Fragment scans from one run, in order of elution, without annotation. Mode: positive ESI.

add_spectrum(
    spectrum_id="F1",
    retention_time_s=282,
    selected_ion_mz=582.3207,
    peak_list=[(133.0869,5.28),(144.0784,4.90),(166.0912,2.26),(177.1121,2.41),(221.1385,1.98),(579.3080,2.75),(579.8077,1.84),(580.3131,3.00),(582.3207,100.00)]
)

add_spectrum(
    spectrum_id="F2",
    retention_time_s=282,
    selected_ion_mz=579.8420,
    peak_list=[(131.0720,24.21),(133.0853,81.15),(144.0753,73.05),(166.0922,60.12),(177.1103,100.00),(178.1184,30.58),(188.1017,25.69),(210.1130,23.36),(221.1390,25.69),(233.0713,28.04),(265.1687,25.91),(525.3007,25.27)]
)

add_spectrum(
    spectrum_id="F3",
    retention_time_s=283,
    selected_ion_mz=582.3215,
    peak_list=[(133.0861,10.06),(166.0914,11.22),(177.1136,13.24),(582.3212,100.00)]
)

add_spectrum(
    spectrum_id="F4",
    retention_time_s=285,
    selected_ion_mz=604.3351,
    peak_list=[(111.0452,1.70),(133.0851,7.47),(144.0770,5.77),(166.0913,2.41),(177.1133,3.76),(210.1143,1.66),(221.1429,2.98),(601.3218,2.94),(601.8295,2.62),(602.3333,2.41),(604.3345,100.00)]
)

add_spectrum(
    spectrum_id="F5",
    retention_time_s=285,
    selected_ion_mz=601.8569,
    peak_list=[(124.0830,25.56),(133.0868,65.23),(144.0758,83.40),(166.0929,51.12),(177.1130,100.00),(188.1017,32.96),(210.1160,30.27),(221.1402,48.66),(375.2026,26.46)]
)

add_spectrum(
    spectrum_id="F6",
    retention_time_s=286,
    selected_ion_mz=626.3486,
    peak_list=[(133.0862,3.81),(144.0768,5.75),(166.0882,4.06),(177.1118,4.34),(210.1192,1.13),(221.1423,1.30),(287.1467,1.06),(623.3397,2.96),(623.8384,3.06),(626.3491,100.00)]
)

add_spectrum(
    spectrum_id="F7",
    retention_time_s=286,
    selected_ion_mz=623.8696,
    peak_list=[(102.0689,16.60),(131.0692,14.97),(133.0866,77.49),(144.0771,100.00),(166.0893,50.83),(177.1123,76.22),(188.1040,60.01),(210.1161,17.10),(221.1382,34.47),(233.0807,14.97),(265.1666,25.15),(347.1674,17.36),(435.2132,14.47),(613.3605,17.10),(622.0452,14.09)]
)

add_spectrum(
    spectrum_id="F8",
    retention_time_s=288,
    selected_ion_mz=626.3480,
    peak_list=[(133.0862,6.35),(144.0765,4.12),(177.1104,8.00),(221.1409,2.95),(623.3466,3.90),(623.8428,2.90),(626.3463,100.00)]
)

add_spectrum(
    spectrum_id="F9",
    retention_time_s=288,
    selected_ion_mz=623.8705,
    peak_list=[(133.0848,100.00),(144.0773,63.28),(166.0879,97.90),(177.1130,99.80),(188.1036,35.64),(232.1289,23.84),(622.0341,22.79)]
)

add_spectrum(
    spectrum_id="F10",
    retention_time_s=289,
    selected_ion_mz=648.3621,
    peak_list=[(133.0860,5.90),(144.0768,3.85),(166.0908,4.71),(177.1137,7.41),(188.1058,2.38),(210.1125,1.59),(507.2813,1.88),(525.2953,1.35),(645.3395,2.78),(645.8536,2.42),(648.3619,100.00)]
)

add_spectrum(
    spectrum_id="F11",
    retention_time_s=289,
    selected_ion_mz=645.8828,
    peak_list=[(133.0862,100.00),(144.0761,69.58),(155.1022,28.08),(166.0906,72.56),(177.1129,69.78),(188.1003,60.01),(210.1108,43.82),(232.1297,24.89),(375.2018,23.19),(419.2305,30.00),(507.2807,22.56),(611.3283,27.88)]
)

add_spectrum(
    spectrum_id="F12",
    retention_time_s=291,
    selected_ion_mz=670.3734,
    peak_list=[(133.0847,5.98),(144.0793,7.78),(166.0919,6.25),(177.1121,6.34),(188.1048,1.86),(667.8640,2.74),(668.3588,1.56),(670.3741,100.00)]
)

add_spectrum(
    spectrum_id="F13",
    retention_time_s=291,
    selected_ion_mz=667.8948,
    peak_list=[(133.0850,78.42),(144.0760,96.09),(155.0992,15.73),(166.0895,100.00),(177.1122,49.93),(188.1011,57.32),(221.1390,27.32),(254.1412,16.65),(287.1437,14.56)]
)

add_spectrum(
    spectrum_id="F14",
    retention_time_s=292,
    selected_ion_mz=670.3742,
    peak_list=[(133.0850,8.32),(144.0765,4.95),(166.0889,5.24),(177.1122,6.63),(210.1131,5.59),(667.3802,3.34),(670.3731,100.00)]
)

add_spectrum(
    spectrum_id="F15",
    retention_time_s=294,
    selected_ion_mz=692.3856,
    peak_list=[(133.0894,5.98),(144.0778,14.84),(177.1108,7.21),(689.3888,5.41),(689.8702,4.63),(692.3862,100.00)]
)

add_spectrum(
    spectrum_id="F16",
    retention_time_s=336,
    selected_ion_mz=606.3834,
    peak_list=[(133.0861,4.89),(606.3812,100.00)]
)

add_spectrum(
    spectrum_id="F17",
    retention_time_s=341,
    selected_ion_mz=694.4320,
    peak_list=[(144.0782,2.53),(170.1532,3.52),(694.4341,100.00)]
)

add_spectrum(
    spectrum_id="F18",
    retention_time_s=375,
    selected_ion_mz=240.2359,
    peak_list=[(95.0841,3.89),(109.1035,5.94),(159.1085,4.06),(165.1626,3.77),(183.1751,10.76),(184.1745,3.98),(240.2321,100.00)]
)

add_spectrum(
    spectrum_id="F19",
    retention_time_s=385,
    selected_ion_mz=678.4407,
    peak_list=[(198.1823,2.03),(678.4397,100.00)]
)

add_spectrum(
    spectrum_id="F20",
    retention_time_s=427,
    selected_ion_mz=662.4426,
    peak_list=[(305.1583,4.21),(349.1884,3.67),(468.3343,4.02),(518.8193,2.65),(519.3231,2.95),(662.4423,100.00)]
)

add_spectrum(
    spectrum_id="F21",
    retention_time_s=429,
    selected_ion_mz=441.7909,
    peak_list=[(226.2150,100.00),(227.2167,15.71),(314.2666,10.88),(350.7077,22.69),(366.7420,12.01)]
)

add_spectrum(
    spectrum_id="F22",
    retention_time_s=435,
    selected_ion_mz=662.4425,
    peak_list=[(226.2153,2.37),(227.2164,2.17),(662.4415,100.00)]
)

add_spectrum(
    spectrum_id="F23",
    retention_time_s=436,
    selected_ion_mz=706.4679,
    peak_list=[(227.2161,4.74),(706.4673,100.00)]
)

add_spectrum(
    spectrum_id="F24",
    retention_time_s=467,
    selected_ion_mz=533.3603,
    peak_list=[(532.8355,21.79),(533.3627,100.00),(533.8400,5.24)]
)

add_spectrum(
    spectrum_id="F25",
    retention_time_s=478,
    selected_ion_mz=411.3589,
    peak_list=[(97.0647,1.82),(110.0615,2.58),(124.0764,16.56),(125.0607,19.40),(126.0637,2.71),(142.0869,3.20),(152.0709,29.69),(153.0559,90.38),(154.0586,8.80),(155.0578,2.75),(169.0976,5.96),(170.0814,100.00),(171.0843,9.93),(187.1071,9.93),(281.2233,3.05),(282.2085,7.67),(299.2314,4.97),(300.2337,2.41)]
)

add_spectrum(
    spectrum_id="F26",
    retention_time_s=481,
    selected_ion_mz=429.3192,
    peak_list=[(322.3109,3.59),(323.3124,10.97),(324.3142,3.72),(427.3005,2.31),(429.3185,100.00)]
)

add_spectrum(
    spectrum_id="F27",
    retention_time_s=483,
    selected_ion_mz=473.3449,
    peak_list=[(113.9662,2.32),(115.9651,5.58),(181.0506,2.41),(217.1018,2.34),(470.3433,56.40),(471.3476,24.76),(473.3448,100.00)]
)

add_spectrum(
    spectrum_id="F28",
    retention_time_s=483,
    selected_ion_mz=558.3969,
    peak_list=[(473.3430,17.41),(474.3476,7.94),(475.3477,19.59),(476.3423,5.42),(558.3956,100.00)]
)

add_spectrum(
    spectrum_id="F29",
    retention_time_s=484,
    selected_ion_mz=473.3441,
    peak_list=[(113.9673,3.99),(115.9637,3.55),(213.9328,2.30),(470.3446,32.96),(471.3465,22.00),(473.3444,100.00)]
)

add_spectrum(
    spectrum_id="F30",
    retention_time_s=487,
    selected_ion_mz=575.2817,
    peak_list=[(133.0867,4.22),(455.3341,11.91),(456.3322,4.17),(495.3340,5.41),(575.2822,100.00)]
)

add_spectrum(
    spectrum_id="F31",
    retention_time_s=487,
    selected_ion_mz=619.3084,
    peak_list=[(499.3612,9.63),(500.3547,2.71),(539.3531,2.41),(619.3071,100.00)]
)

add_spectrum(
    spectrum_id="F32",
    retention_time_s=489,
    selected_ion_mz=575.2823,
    peak_list=[(133.0859,6.17),(142.9415,3.55),(149.0257,4.07),(177.1099,3.01),(327.2001,2.98),(455.3359,8.53),(456.3361,3.96),(495.3230,7.27),(573.3551,3.69),(575.2827,100.00)]
)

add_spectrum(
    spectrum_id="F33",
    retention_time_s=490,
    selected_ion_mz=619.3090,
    peak_list=[(133.0891,0.73),(239.0863,0.93),(265.1043,0.65),(499.3586,6.27),(500.3583,2.83),(539.3519,1.68),(617.3713,0.83),(619.3102,100.00)]
)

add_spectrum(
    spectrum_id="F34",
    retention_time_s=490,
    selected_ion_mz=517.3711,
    peak_list=[(227.2001,7.33),(514.3704,11.33),(515.3751,12.10),(517.3696,100.00)]
)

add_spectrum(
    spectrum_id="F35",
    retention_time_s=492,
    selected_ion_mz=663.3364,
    peak_list=[(177.1113,0.56),(543.3873,4.86),(544.3877,0.95),(562.4008,0.52),(563.4045,0.71),(661.3796,0.51),(663.3354,100.00)]
)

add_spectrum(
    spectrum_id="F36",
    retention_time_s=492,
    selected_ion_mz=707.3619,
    peak_list=[(587.4071,3.50),(588.4112,1.85),(605.4243,2.43),(606.4255,1.82),(607.4244,3.53),(707.3610,100.00)]
)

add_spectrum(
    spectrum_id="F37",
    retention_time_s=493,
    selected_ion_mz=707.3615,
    peak_list=[(587.4095,4.31),(588.4164,1.16),(605.4260,2.64),(606.4282,1.83),(607.4246,4.87),(608.4288,1.88),(707.3603,100.00)]
)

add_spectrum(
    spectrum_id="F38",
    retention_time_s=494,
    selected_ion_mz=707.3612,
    peak_list=[(133.0871,1.40),(587.4102,3.83),(588.4152,1.45),(589.4215,0.96),(605.4254,1.60),(606.4272,2.62),(607.4294,4.13),(608.4230,1.14),(707.3611,100.00)]
)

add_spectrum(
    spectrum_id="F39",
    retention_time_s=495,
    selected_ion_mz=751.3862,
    peak_list=[(631.4405,2.45),(649.4452,2.94),(650.4507,5.06),(651.4473,5.18),(652.4670,2.16),(751.3859,100.00)]
)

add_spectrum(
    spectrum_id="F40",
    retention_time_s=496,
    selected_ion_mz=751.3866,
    peak_list=[(631.4377,4.04),(650.4547,4.93),(651.4599,5.16),(751.3873,100.00)]
)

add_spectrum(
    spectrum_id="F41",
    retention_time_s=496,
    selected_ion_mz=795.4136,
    peak_list=[(694.4830,10.83),(695.4794,3.99),(696.4811,4.72),(795.4135,100.00)]
)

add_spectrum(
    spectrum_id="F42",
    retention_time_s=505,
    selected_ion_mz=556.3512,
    peak_list=[(133.0847,7.15),(144.0777,6.56),(177.1124,9.88),(333.1915,10.55),(377.2154,5.68),(553.3540,7.95),(556.3518,100.00)]
)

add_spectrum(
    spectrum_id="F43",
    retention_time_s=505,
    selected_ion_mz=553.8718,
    peak_list=[(133.0864,18.07),(144.0748,12.61),(166.0875,16.65),(287.1505,14.77),(289.1656,11.66),(333.1907,17.97),(551.3552,100.00),(552.3561,39.04)]
)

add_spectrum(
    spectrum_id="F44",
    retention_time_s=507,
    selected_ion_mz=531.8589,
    peak_list=[(133.0868,100.00),(144.0774,87.69),(177.1131,96.62),(221.1395,58.05),(333.1918,74.97)]
)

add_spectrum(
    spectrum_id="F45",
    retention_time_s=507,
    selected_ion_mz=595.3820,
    peak_list=[(509.2725,2.20),(595.3814,100.00)]
)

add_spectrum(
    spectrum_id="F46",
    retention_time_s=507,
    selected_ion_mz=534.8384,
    peak_list=[(133.0887,19.61),(177.1112,13.40),(227.1776,18.53),(289.1641,14.60),(308.2916,12.09),(333.1837,16.78),(534.8364,100.00)]
)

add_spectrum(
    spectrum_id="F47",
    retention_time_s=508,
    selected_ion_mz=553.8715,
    peak_list=[(133.0844,3.48),(551.3550,100.00),(552.3575,51.61)]
)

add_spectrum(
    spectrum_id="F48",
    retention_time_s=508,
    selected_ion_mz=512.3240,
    peak_list=[(133.0853,6.92),(144.0755,7.01),(166.0922,5.56),(177.1108,6.44),(194.0761,5.59),(333.1883,7.58),(509.3194,5.02),(509.8133,5.30),(512.3220,100.00)]
)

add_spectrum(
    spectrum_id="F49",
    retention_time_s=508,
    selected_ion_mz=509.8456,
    peak_list=[(133.0887,6.01),(166.0922,2.76),(177.1106,4.34),(289.1572,3.30),(375.2023,3.30),(419.2288,4.34),(421.2359,2.86),(507.3286,100.00),(508.3340,47.58)]
)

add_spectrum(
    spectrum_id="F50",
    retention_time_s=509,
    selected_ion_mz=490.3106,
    peak_list=[(133.0866,5.46),(144.0749,6.87),(177.1115,10.67),(221.1422,2.76),(289.1565,7.20),(333.1913,9.62),(377.2141,3.06),(487.3113,2.91),(487.8045,2.73),(488.3640,2.91),(490.3108,100.00)]
)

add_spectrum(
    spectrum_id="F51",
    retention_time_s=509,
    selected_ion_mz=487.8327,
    peak_list=[(133.0867,100.00),(144.0782,51.69),(166.0900,59.38),(177.1116,97.84),(289.1608,94.45),(333.1898,55.70),(377.2115,75.98),(419.2273,44.92),(481.2627,47.69),(485.3619,33.23)]
)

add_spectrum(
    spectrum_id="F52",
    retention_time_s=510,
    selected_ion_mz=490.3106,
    peak_list=[(144.0753,12.57),(177.1137,8.33),(333.1884,5.69),(419.2309,6.93),(487.3551,5.24),(487.7993,5.44),(490.3098,100.00)]
)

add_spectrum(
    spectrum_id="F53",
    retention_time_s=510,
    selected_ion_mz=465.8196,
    peak_list=[(133.0865,21.62),(144.0779,10.11),(166.0872,12.55),(177.1129,17.13),(199.0941,5.68),(221.1407,6.32),(289.1615,7.52),(290.1660,6.48),(333.1854,12.90),(334.1863,8.22),(337.1602,7.17),(375.1984,6.37),(377.2021,6.08),(378.2196,5.83),(385.1717,5.53),(437.2372,7.97),(463.3013,100.00),(464.3044,65.72)]
)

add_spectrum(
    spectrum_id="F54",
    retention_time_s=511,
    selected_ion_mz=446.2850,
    peak_list=[(133.0847,5.68),(144.0773,6.54),(177.1138,9.44),(217.1037,5.00),(289.1595,6.23),(333.1868,6.06),(334.1923,4.96),(375.2059,3.79),(437.2375,4.44),(443.3328,5.79),(443.7758,3.62),(444.3300,4.62),(446.2848,100.00)]
)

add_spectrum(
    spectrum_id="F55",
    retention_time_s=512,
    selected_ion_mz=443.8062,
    peak_list=[(133.0858,100.00),(144.0786,52.00),(177.1123,58.40),(221.1384,59.19),(289.1600,58.79),(333.1848,72.77),(377.2124,75.99),(441.3129,45.21)]
)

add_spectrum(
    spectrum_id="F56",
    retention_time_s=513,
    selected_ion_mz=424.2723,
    peak_list=[(324.3283,52.49),(383.1855,30.69),(385.1805,27.42),(422.2715,31.86),(424.2713,100.00)]
)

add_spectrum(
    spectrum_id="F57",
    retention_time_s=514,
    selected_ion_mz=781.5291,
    peak_list=[(177.1074,0.99),(781.5275,100.00)]
)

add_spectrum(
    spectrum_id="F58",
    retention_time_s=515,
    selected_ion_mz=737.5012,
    peak_list=[(177.1141,0.52),(737.5008,100.00)]
)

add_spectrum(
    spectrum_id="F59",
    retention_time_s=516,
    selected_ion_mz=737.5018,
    peak_list=[(133.0868,0.63),(737.5012,100.00)]
)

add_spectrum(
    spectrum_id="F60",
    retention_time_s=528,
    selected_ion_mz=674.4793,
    peak_list=[(255.2293,2.02),(283.2823,1.91),(674.4811,100.00)]
)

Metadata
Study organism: Homo sapiens
Mass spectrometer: maXis
Health: no asthma
Material: child mattress dust
Dataset: Mattress Dust
